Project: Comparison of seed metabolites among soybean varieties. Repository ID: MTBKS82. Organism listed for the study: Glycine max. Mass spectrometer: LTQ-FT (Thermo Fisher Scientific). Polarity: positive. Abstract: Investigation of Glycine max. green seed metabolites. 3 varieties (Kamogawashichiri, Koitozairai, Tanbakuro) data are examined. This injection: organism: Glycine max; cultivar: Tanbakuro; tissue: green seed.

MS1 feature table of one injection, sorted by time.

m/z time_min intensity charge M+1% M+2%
1488.016 51.48 5.6e3 - - -
780.569 51.61 6.1e3 - - -
599.409 51.91 1.3e4 1 26 -
235.180 52.62 1.7e4 - - -
380.032 52.76 1.1e4 - - -
235.180 52.85 1.9e4 - - -
380.032 53.30 1.1e4 - - -
235.181 53.35 1.5e4 - - -
665.525 53.35 6.8e3 1 48 -
282.279 53.90 8.3e3 - - -
897.628 53.94 8.4e3 1 64 23
282.279 54.07 2.4e4 1 5 -
235.181 54.56 1.6e4 - - -
378.035 54.56 1.6e4 - - -
235.180 54.65 1.8e4 - - -
714.552 54.79 1.4e4 1 56 -
792.563 54.83 7.4e3 - - -
613.483 54.92 1.9e4 1 38 8
775.536 54.92 6.3e3 1 59 -
380.032 55.11 1.1e4 - - -
235.180 55.25 1.7e4 - - -
380.032 55.52 1.0e4 - - -
235.180 55.61 1.7e4 1 16 -
1123.677 55.89 2.1e4 - - -
235.180 56.03 1.7e4 - - -
1123.710 56.17 6.0e3 1 68 -
1124.680 56.26 1.4e4 - - -
871.574 56.54 1.6e4 1 73 27
714.552 56.58 8.6e3 1 52 -
1132.741 56.67 2.4e4 1 85 32
780.554 56.67 1.4e4 1 40 -
859.534 56.72 2.9e4 - - -
697.481 56.72 8.5e3 - - -
876.561 56.72 6.1e3 1 39 -
